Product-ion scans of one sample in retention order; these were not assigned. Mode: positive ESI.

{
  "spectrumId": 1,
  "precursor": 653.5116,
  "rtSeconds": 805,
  "data": [[653.5112, 100], [651.4942, 45], [346.2507, 10], [233.1523, 3], [601.5195, 3], [344.2336, 3], [245.1556, 3], [650.4813, 2], [343.2237, 2], [180.1175, 2], [293.2492, 2], [651.4124, 2], [632.5237, 2], [649.5831, 1], [204.9780, 1], [348.2628, 1], [640.3905, 1], [345.2441, 1]]
}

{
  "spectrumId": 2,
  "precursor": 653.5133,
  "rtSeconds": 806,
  "data": [[653.5125, 100], [651.4944, 49], [346.2480, 11], [344.2350, 6], [189.1267, 4], [275.1628, 3], [650.4816, 3], [651.3995, 3], [347.2532, 2], [585.4694, 2], [263.2400, 2], [330.2487, 2], [223.1368, 2], [166.1393, 1], [650.4397, 1], [337.2798, 1], [619.5302, 1], [651.5963, 1]]
}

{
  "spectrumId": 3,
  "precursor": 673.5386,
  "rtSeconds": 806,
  "data": [[673.5378, 100], [670.5137, 29], [671.5220, 25], [347.2557, 4], [670.4257, 2], [207.1447, 2], [202.0927, 2], [669.4992, 2], [180.1096, 2], [465.8685, 2], [264.1663, 2], [670.2488, 2], [261.1446, 2], [660.6141, 2], [396.3315, 2], [499.4304, 2], [237.1953, 1], [295.1281, 1]]
}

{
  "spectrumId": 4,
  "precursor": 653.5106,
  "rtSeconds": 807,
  "data": [[653.5118, 100], [651.4941, 68], [346.2480, 8], [344.2331, 5], [347.2507, 3], [650.5032, 2], [617.5105, 2], [189.1283, 2], [317.2152, 2], [231.1770, 2], [616.5442, 1], [247.1685, 1], [330.2551, 1], [337.2727, 1], [619.5290, 1]]
}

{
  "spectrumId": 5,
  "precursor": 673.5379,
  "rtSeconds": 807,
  "data": [[673.5357, 100], [671.5196, 27], [670.5067, 12], [669.5131, 3], [364.2635, 3], [522.4894, 2], [547.4146, 2], [195.1565, 1], [345.7096, 1], [671.8918, 1], [263.1676, 1], [635.5468, 1], [612.4509, 1], [279.1795, 1], [670.2838, 1], [343.8831, 1], [398.2528, 1], [223.1292, 1]]
}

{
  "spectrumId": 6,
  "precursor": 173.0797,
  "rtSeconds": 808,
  "data": [[173.0793, 100], [130.0597, 19]]
}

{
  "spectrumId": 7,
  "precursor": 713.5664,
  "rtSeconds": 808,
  "data": [[713.5681, 100], [711.5568, 17], [711.5124, 6], [331.2599, 6], [710.5393, 5], [406.3057, 4], [709.5317, 4], [575.5051, 3], [244.1634, 3], [621.4175, 3], [274.1790, 3], [345.2440, 3], [531.4297, 3], [407.3077, 2], [666.9850, 2], [681.5074, 2], [710.4861, 2], [446.2899, 2]]
}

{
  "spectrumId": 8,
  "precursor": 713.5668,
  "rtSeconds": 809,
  "data": [[713.5674, 100], [711.5620, 13], [710.5551, 8], [331.2650, 5], [87.0466, 3], [406.3034, 2], [409.2711, 2], [325.2328, 2], [496.8552, 2], [653.5303, 2], [710.5010, 2], [307.2666, 2], [361.2451, 2], [346.2836, 2], [471.9622, 2], [575.5093, 2], [679.4625, 1], [117.0919, 1]]
}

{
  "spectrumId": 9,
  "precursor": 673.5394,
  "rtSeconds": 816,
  "data": [[673.5359, 100], [671.5185, 31], [670.5032, 11], [669.5191, 3], [263.1650, 2], [347.2575, 2], [307.2566, 2], [336.7608, 2], [671.3815, 2], [669.3286, 2], [632.4568, 2], [671.3311, 2], [667.5391, 1], [647.4408, 1], [671.4197, 1], [265.1535, 1], [630.3666, 1], [289.1921, 1]]
}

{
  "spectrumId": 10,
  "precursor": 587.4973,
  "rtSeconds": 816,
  "data": [[587.5049, 100], [585.4863, 20], [293.2459, 7], [569.4838, 7], [573.5281, 6], [175.1516, 6], [83.0818, 6], [187.1485, 6], [301.2521, 5], [405.3742, 5], [571.5142, 5], [319.2690, 4], [445.3733, 4], [191.1839, 4], [263.2018, 4], [509.4628, 4], [368.3267, 4], [199.1494, 4]]
}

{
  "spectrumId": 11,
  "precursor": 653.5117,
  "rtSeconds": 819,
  "data": [[653.5133, 100], [651.4965, 55], [344.2361, 9], [275.1618, 5], [346.2474, 4], [345.2347, 3], [287.1716, 3], [330.2571, 2], [348.2668, 2], [247.1716, 2], [273.1561, 2], [180.1167, 2], [263.1670, 2], [307.2688, 2], [585.4455, 2], [647.8579, 2], [651.4072, 2], [194.1271, 2]]
}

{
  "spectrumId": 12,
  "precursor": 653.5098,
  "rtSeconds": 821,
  "data": [[653.5087, 100], [651.4931, 36], [344.2354, 9], [345.2413, 4], [307.2642, 4], [346.2434, 3], [330.2538, 2], [347.2576, 2], [348.2548, 2], [180.1168, 1], [585.4575, 1], [287.1613, 1], [308.2759, 1], [275.1583, 1], [342.2234, 1], [650.4769, 1], [606.6016, 1], [545.4899, 1]]
}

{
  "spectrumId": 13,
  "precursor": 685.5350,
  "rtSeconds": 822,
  "data": [[685.5356, 100], [683.5195, 39], [101.0700, 7], [263.1636, 6], [682.5113, 5], [683.4448, 5], [632.4656, 4], [682.5753, 4], [223.1353, 4], [391.2201, 3], [638.4166, 3], [403.2057, 3], [611.5268, 3], [664.3722, 3], [664.8374, 3], [585.4471, 3], [233.1815, 3], [568.4922, 3]]
}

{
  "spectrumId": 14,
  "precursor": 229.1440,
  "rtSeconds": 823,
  "data": [[229.1438, 100], [145.9537, 13], [163.9718, 13], [159.0960, 12], [186.9861, 11], [187.1009, 11], [189.1157, 10], [142.9932, 8], [131.0624, 8], [157.0645, 7], [161.1447, 5], [165.9680, 5]]
}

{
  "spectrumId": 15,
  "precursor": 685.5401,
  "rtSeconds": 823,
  "data": [[685.5407, 100], [683.5257, 23], [631.4755, 6], [682.5082, 5], [101.0723, 5], [263.1671, 4], [286.2387, 3], [653.5048, 3], [297.0582, 3], [446.3745, 2], [115.0744, 2], [664.5523, 2], [513.1705, 2], [682.4676, 2], [683.3891, 2], [683.9533, 2], [223.1404, 2], [326.2560, 2]]
}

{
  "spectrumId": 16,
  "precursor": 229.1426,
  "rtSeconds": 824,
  "data": [[229.1441, 100], [186.9738, 12], [189.1126, 10], [173.1116, 9], [119.9716, 7], [183.9812, 6], [200.1227, 6], [226.8804, 4]]
}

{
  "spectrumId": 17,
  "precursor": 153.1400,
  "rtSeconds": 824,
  "data": [[153.1413, 100], [94.0691, 10], [111.0392, 7]]
}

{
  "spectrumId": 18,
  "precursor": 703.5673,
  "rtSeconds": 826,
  "data": [[184.0755, 100], [703.5656, 25], [637.4850, 15], [632.4705, 9], [700.5621, 9], [638.4781, 8], [701.5353, 8], [118.0893, 6], [267.1374, 6], [86.0946, 6], [701.4772, 5], [700.7702, 4], [101.0700, 4], [285.0171, 4], [191.1477, 4], [639.5212, 4], [239.0713, 3], [344.0119, 3]]
}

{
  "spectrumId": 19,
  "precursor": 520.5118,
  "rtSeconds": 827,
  "data": [[520.5067, 100], [264.2729, 82], [265.2747, 29], [282.2824, 21], [252.2775, 11], [266.2823, 7], [502.5135, 6], [477.2703, 5], [181.0896, 5], [264.0486, 5], [141.9877, 4], [264.2178, 4], [490.5260, 4], [478.5390, 4], [92.0577, 4], [140.0728, 4], [174.1028, 4], [271.3159, 3]]
}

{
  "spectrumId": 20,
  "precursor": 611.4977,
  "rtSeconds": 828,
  "data": [[611.4995, 100], [609.4769, 16], [608.4200, 10], [608.4917, 6], [263.1213, 5], [370.2374, 5], [609.5412, 4], [573.5147, 4], [209.1598, 3], [283.2717, 3], [595.5019, 3], [577.5165, 3], [569.4825, 3], [469.4117, 3], [604.9818, 3], [163.1140, 3], [304.2765, 3], [511.4071, 3]]
}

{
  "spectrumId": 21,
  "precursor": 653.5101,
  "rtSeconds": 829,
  "data": [[653.5109, 100], [651.4921, 11], [346.2491, 7], [247.1671, 4], [307.2657, 4], [348.2760, 2], [233.1493, 1], [289.1792, 1], [344.2359, 1], [347.2514, 1], [259.1997, 1], [345.2417, 1], [330.2509, 1], [349.2571, 1], [263.1682, 1], [194.1295, 1], [248.1764, 1], [193.1240, 1]]
}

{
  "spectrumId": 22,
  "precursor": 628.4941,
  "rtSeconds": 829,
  "data": [[560.4993, 100], [628.4907, 40], [561.5012, 27], [324.2053, 23], [625.4690, 19], [267.1324, 18], [562.5016, 16], [460.9699, 9], [313.2789, 9], [447.2972, 9], [626.4880, 8], [135.1242, 8], [272.1759, 8], [389.2555, 7], [517.4083, 7], [484.2184, 7], [253.8505, 7], [108.0870, 6]]
}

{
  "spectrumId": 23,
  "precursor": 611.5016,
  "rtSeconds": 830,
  "data": [[611.4987, 100], [609.4835, 31], [608.4200, 11], [330.2553, 8], [608.4915, 6], [609.5652, 5], [339.2965, 5], [263.1688, 4], [335.2941, 3], [277.1859, 3], [542.7529, 3], [511.4245, 3], [379.2535, 3], [79.0532, 2], [135.1212, 2], [353.3580, 2], [584.6074, 2], [340.2989, 2]]
}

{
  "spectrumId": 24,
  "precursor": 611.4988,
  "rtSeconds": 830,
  "data": [[611.4983, 100], [609.4866, 18], [263.1704, 7], [608.4189, 7], [609.4218, 4], [608.4773, 4], [609.3335, 4], [173.1284, 3], [330.2577, 3], [313.2667, 3], [574.5187, 2], [431.3885, 2], [331.2557, 2], [357.3151, 2], [133.0818, 2], [341.0224, 2], [401.3387, 2], [409.3212, 2]]
}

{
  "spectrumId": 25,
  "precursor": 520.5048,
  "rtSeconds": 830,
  "data": [[520.5098, 100], [264.2715, 80], [265.2712, 19], [282.2683, 11], [283.2775, 10], [257.2713, 6], [493.2480, 6], [123.1166, 6], [518.4879, 6], [504.4948, 5], [264.2198, 5], [218.0805, 5], [83.0571, 5], [82.0658, 4], [177.0905, 4], [161.1380, 4], [165.1628, 4], [425.4103, 4]]
}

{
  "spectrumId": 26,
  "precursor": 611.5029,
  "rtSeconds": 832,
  "data": [[611.4990, 100], [609.4875, 51], [608.4282, 9], [263.1670, 8], [608.4667, 6], [578.5275, 5], [590.5303, 5], [330.2608, 5], [145.0991, 4], [530.4986, 4], [146.1112, 4], [511.4001, 4], [143.1070, 4], [523.4257, 4], [193.1826, 4], [404.3341, 4], [105.0688, 4], [300.3066, 4]]
}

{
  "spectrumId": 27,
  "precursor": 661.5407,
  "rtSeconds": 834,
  "data": [[659.5229, 100], [661.5374, 91], [658.5435, 17], [657.5394, 9], [101.0690, 9], [339.2929, 7], [658.4980, 6], [265.2360, 6], [659.9840, 5], [495.3863, 5], [569.4924, 5], [631.4667, 5], [131.0864, 5], [186.1264, 4], [236.9882, 4], [269.0930, 4], [526.4711, 4], [102.1267, 4]]
}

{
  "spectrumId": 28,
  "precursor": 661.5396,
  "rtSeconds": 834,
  "data": [[659.5225, 100], [661.5406, 72], [658.5387, 27], [657.5378, 6], [571.5048, 6], [659.1158, 4], [137.1340, 3], [307.2585, 3], [402.2717, 3], [544.5154, 3], [658.3373, 3], [572.5223, 3], [463.4165, 3], [659.7117, 3], [141.1303, 3], [645.5377, 3], [526.4706, 2], [243.2167, 2]]
}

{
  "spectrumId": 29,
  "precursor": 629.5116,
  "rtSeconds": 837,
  "data": [[627.5006, 100], [629.5148, 55], [560.5020, 39], [324.2064, 8], [267.1333, 8], [561.5066, 6], [417.3762, 5], [517.4389, 5], [626.4879, 5], [627.3949, 4], [561.4552, 4], [315.2757, 4], [133.0995, 4], [261.2991, 4], [163.1483, 4], [235.2174, 4], [518.4337, 4], [626.5544, 3]]
}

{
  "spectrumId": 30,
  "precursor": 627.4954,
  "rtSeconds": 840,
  "data": [[627.4987, 100], [560.5051, 18], [625.3931, 14], [561.5016, 11], [417.3672, 10], [517.4212, 9], [562.4661, 6], [561.4573, 6], [324.2085, 6], [372.1007, 5], [267.1367, 5], [560.4534, 5], [518.3849, 5], [561.2293, 5], [309.2392, 4], [371.1083, 4], [584.0582, 4], [133.1000, 4]]
}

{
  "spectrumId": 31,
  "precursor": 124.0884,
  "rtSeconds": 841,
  "data": [[124.0877, 100], [107.0727, 2]]
}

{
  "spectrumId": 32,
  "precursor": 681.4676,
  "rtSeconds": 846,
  "data": [[613.4823, 100], [679.5339, 77], [614.4841, 34], [678.5142, 15], [679.6099, 9], [613.4022, 8], [679.4698, 6], [678.4188, 6], [346.2586, 5], [247.1694, 5], [287.2589, 5], [677.5925, 4], [145.0935, 4], [322.2465, 4], [537.4927, 4], [621.5276, 4], [308.2663, 4], [565.8686, 4]]
}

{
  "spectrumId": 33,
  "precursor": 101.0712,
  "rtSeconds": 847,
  "data": [[101.0713, 100], [100.1183, 12]]
}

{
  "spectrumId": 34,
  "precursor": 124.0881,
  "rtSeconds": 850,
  "data": [[124.0887, 100], [84.0788, 2]]
}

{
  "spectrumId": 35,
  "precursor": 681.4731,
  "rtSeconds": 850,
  "data": [[679.5375, 100], [613.4789, 85], [614.4875, 38], [615.4829, 12], [247.1817, 9], [613.4147, 9], [90.9763, 9], [617.5341, 8], [678.4920, 7], [344.2377, 6], [497.3678, 6], [236.1548, 5], [281.2438, 5], [119.0856, 5], [235.1269, 5], [678.6259, 5], [346.2476, 5], [649.5041, 5]]
}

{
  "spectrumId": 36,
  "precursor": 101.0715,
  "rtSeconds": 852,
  "data": [[101.0718, 100], [85.0284, 6]]
}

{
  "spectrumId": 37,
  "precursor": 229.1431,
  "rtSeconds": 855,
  "data": [[229.1414, 100], [145.9565, 12], [158.0982, 12], [163.8754, 9], [117.9554, 7], [211.1255, 6], [186.9775, 4]]
}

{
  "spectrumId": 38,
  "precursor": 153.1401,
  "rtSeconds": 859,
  "data": [[153.1400, 100], [139.7442, 7]]
}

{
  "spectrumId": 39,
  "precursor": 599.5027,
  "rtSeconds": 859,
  "data": [[599.5042, 100], [596.5321, 12], [79.0526, 10], [81.0702, 9], [93.0674, 8], [596.4016, 8], [557.4608, 8], [123.1172, 8], [282.3224, 7], [579.5389, 7], [124.1263, 7], [597.5046, 7], [151.1146, 6], [257.9089, 6], [309.1667, 6], [321.2856, 6], [279.1208, 6], [550.4766, 5]]
}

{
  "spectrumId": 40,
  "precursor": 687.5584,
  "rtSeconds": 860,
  "data": [[687.5569, 100], [684.5709, 10], [685.5317, 9], [243.9975, 6], [351.7404, 6], [683.5423, 5], [617.5335, 5], [685.4372, 5], [380.7491, 4], [617.4895, 4], [619.4129, 4], [684.4117, 4], [329.2495, 4], [367.9930, 4], [641.5413, 4], [179.1812, 4], [101.0654, 3], [409.7616, 3]]
}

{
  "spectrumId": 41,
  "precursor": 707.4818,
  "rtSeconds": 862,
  "data": [[639.4966, 100], [640.4957, 68], [184.0752, 55], [705.5461, 21], [90.9788, 12], [705.5948, 10], [641.5126, 8], [704.5487, 6], [704.5917, 6], [703.5220, 6], [640.4396, 5], [593.2854, 5], [705.4489, 5], [275.0443, 4], [639.3363, 4], [161.1278, 4], [325.2123, 4], [341.2263, 4]]
}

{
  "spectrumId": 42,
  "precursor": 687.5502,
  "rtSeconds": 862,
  "data": [[687.5554, 100], [685.5422, 24], [263.1679, 7], [685.4698, 7], [668.1202, 6], [571.8386, 5], [337.2454, 5], [684.5439, 5], [296.1646, 4], [248.1696, 4], [679.4600, 4], [264.1768, 4], [418.7986, 4], [106.0631, 3], [668.5380, 3], [524.3195, 3], [277.3048, 3], [400.7567, 3]]
}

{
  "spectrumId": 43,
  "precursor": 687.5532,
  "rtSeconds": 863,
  "data": [[687.5538, 100], [685.5399, 20], [263.1673, 9], [685.8203, 8], [684.5597, 7], [612.4187, 4], [643.7191, 4], [685.4814, 4], [389.2515, 3], [617.5182, 3], [684.1736, 3], [588.4486, 3], [394.4202, 3], [311.2571, 2], [331.2227, 2], [380.2518, 2], [546.4100, 2], [685.4329, 2]]
}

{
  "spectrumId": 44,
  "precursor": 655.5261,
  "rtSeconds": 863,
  "data": [[653.5122, 100], [655.5282, 94], [275.1645, 4], [481.1709, 3], [276.1766, 2], [307.2729, 2]]
}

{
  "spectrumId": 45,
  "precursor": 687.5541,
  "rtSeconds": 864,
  "data": [[687.5552, 100], [685.5423, 17], [685.4871, 7], [684.5746, 6], [603.4061, 3], [615.4607, 3], [97.0769, 3], [534.4297, 3], [684.4430, 3], [563.3632, 3], [680.4706, 3], [199.1480, 3], [267.8524, 3], [256.1620, 3], [683.5601, 3], [325.2221, 3], [618.5120, 3], [652.7020, 3]]
}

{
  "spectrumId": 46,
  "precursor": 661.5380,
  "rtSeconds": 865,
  "data": [[661.5392, 100], [658.5466, 78], [659.5591, 31], [657.5391, 15], [659.5067, 10], [563.3895, 8], [263.1678, 8], [447.2985, 7], [402.8610, 6], [233.1577, 5], [633.5010, 5], [247.8280, 5], [371.2366, 5], [527.4824, 5], [304.2233, 5], [363.9265, 5], [319.2770, 5], [525.8542, 5]]
}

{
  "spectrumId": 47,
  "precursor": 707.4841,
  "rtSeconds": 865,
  "data": [[639.4973, 100], [640.5007, 65], [184.0764, 22], [641.4922, 17], [704.5694, 16], [705.4854, 12], [705.5298, 7], [705.5874, 5], [661.4764, 4], [639.3995, 4], [703.5128, 4], [472.4366, 4], [184.0494, 3], [637.9419, 3], [661.5428, 3], [217.1403, 3], [663.4335, 3], [704.9767, 3]]
}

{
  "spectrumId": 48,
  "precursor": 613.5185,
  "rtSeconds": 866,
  "data": [[613.5165, 100], [611.5046, 17], [223.1333, 6], [473.3900, 5], [513.4238, 4], [610.3975, 3], [135.1172, 2], [263.1618, 2], [264.2661, 2], [519.4458, 2], [203.1855, 2], [611.4297, 2], [260.2048, 2], [402.1928, 2], [611.8972, 2], [349.3194, 2], [263.2398, 2], [474.4086, 2]]
}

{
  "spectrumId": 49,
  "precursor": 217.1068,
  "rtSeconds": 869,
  "data": [[217.1054, 100], [175.1266, 13]]
}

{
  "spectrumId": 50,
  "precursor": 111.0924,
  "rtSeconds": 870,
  "data": [[111.0920, 100], [106.0166, 9]]
}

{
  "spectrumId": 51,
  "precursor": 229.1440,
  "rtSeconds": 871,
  "data": [[229.1431, 100], [190.1039, 13], [117.9913, 11], [160.1319, 10], [204.9938, 10], [109.0643, 8], [117.8814, 8], [131.0641, 8], [176.1329, 7], [148.0901, 6], [118.0288, 5], [147.0925, 5]]
}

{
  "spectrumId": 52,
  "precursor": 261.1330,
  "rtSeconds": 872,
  "data": [[261.1337, 100], [161.0942, 22], [150.1047, 18], [193.1238, 17], [220.0410, 17], [164.1027, 15], [152.0741, 15], [161.1382, 15], [189.0961, 14], [259.1179, 12], [148.0918, 12], [154.0807, 10], [160.1134, 9], [248.8990, 7]]
}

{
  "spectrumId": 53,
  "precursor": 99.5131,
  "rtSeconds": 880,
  "data": [[88.0055, 100], [97.0103, 67], [98.0078, 17], [78.9996, 8]]
}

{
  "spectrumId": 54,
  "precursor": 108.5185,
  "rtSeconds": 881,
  "data": [[98.0144, 100], [87.0052, 98], [107.0154, 79], [105.0174, 41], [106.0158, 41], [77.9980, 40], [96.0116, 35], [89.0044, 33], [86.9907, 28], [88.0048, 28], [97.0107, 28], [92.9490, 14]]
}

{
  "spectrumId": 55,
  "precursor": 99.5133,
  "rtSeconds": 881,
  "data": [[97.0102, 100], [88.0043, 57], [98.0060, 30], [74.9369, 16], [96.0107, 8], [89.0006, 6], [79.9985, 6], [97.9191, 5]]
}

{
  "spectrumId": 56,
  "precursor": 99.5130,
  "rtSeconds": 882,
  "data": [[97.0098, 100], [88.0044, 68], [98.0076, 31], [87.0049, 25], [96.0095, 15], [90.9465, 12], [78.9984, 11], [91.0071, 10], [88.0237, 10], [89.0025, 8], [92.9520, 5], [97.0789, 4], [93.9575, 2]]
}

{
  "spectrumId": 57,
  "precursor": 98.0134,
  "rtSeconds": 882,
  "data": [[88.0047, 100], [87.0041, 73], [78.9968, 29], [98.0122, 26], [95.0142, 22], [86.0055, 12], [96.0076, 12], [95.0339, 6]]
}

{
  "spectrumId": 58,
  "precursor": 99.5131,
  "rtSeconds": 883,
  "data": [[97.0101, 100], [96.0095, 47], [98.0077, 36], [88.0043, 29], [87.0058, 23], [89.0015, 18], [88.0234, 10], [91.0298, 6], [96.8973, 6], [77.9992, 5], [81.9946, 5], [90.9506, 5], [83.9983, 5], [88.1055, 5], [88.1225, 5], [78.9992, 5], [90.0041, 4], [74.9353, 4]]
}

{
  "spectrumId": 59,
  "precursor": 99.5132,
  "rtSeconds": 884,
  "data": [[97.0097, 100], [88.0041, 79], [96.0118, 29], [87.0064, 28], [98.0091, 28], [77.9995, 17], [78.9963, 9], [79.0191, 6], [76.9627, 5]]
}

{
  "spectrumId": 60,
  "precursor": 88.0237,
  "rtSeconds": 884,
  "data": [[86.0077, 100], [82.9971, 81], [85.0197, 78], [77.9965, 41], [77.0198, 20]]
}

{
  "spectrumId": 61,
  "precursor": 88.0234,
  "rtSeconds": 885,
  "data": [[75.5140, 100], [86.0085, 76]]
}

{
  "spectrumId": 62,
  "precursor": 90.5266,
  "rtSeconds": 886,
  "data": [[87.0040, 100], [88.0243, 63], [77.9991, 23], [88.0044, 19], [87.9876, 7], [79.0188, 5], [82.9183, 4], [83.9992, 3]]
}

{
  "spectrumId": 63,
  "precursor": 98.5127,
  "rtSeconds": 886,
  "data": [[96.0089, 100], [87.0043, 67], [88.0232, 65], [95.0290, 23], [97.0004, 22], [90.0072, 20], [95.0104, 20], [88.0035, 17], [90.9467, 12]]
}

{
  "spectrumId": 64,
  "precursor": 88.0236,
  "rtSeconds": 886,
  "data": [[77.9961, 100], [86.0042, 100], [78.0979, 65]]
}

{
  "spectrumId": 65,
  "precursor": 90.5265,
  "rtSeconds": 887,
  "data": [[87.0047, 100], [88.0228, 17], [88.0078, 9], [78.0008, 5], [79.0279, 4], [82.9966, 3], [87.0543, 3]]
}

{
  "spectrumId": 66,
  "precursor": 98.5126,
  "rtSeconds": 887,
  "data": [[96.0112, 100], [87.0038, 57], [97.0089, 21], [88.0048, 11], [77.9987, 7], [96.9604, 5], [78.9985, 4], [96.0461, 4], [82.0122, 3]]
}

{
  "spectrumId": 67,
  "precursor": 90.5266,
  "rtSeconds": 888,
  "data": [[87.0043, 100], [88.0240, 12], [77.9989, 10], [79.0187, 6], [77.9570, 3], [78.9971, 2], [82.9969, 2], [87.0629, 2]]
}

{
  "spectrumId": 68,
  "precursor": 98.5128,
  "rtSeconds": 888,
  "data": [[87.0044, 100], [96.0100, 79], [88.0040, 10], [77.9991, 8], [97.0100, 7], [88.0257, 7], [90.9471, 7], [86.0054, 5], [86.9613, 5], [87.0927, 5], [95.9858, 5], [77.0064, 5], [77.9715, 3], [95.0323, 3], [95.0591, 3], [74.9542, 2], [89.9590, 2], [96.0579, 2]]
}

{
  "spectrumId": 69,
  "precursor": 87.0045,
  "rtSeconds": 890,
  "data": [[84.0154, 100], [75.0095, 24], [85.0086, 24], [87.0052, 24]]
}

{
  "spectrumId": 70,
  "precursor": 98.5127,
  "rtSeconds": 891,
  "data": [[87.0051, 100], [96.0098, 76], [97.0103, 10], [86.0067, 7], [90.9496, 6], [95.0096, 6], [77.9962, 5], [87.0319, 4], [82.9989, 3], [87.0490, 3], [81.9608, 2], [90.9297, 2]]
}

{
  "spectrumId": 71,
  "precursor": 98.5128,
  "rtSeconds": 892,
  "data": [[87.0049, 100], [96.0098, 79], [90.9470, 6], [86.0080, 6], [89.9503, 4], [95.0130, 4], [77.9979, 3], [95.0322, 2]]
}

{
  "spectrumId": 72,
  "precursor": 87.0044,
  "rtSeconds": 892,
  "data": [[84.0159, 100], [87.0047, 86], [82.9791, 24], [85.0018, 24], [75.0083, 24]]
}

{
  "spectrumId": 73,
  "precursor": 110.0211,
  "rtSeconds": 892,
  "data": [[87.0046, 100], [96.0101, 64], [99.0146, 32], [77.9979, 12], [105.0162, 8], [98.0155, 6], [86.0084, 5], [99.9514, 5], [97.0080, 4], [88.0051, 4], [110.0232, 4], [90.9489, 3], [95.0112, 2]]
}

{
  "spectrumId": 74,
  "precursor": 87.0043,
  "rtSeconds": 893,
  "data": [[84.0152, 100], [87.0052, 37], [78.0026, 26], [75.0083, 18], [82.9809, 12]]
}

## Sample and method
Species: Mus musculus
Instrument: maXis
Antibiotics: none
Treatment: high-fat diet
Method: reverse phase C18, ESI positive, maXis Impact HD
Time: 11 months
Genotype: Cd8a knockout
Extract: ethanol-water (9:1)
Strain: C57Bl/6
Health: NASH, HCC, CD8KO
Material: feces
Data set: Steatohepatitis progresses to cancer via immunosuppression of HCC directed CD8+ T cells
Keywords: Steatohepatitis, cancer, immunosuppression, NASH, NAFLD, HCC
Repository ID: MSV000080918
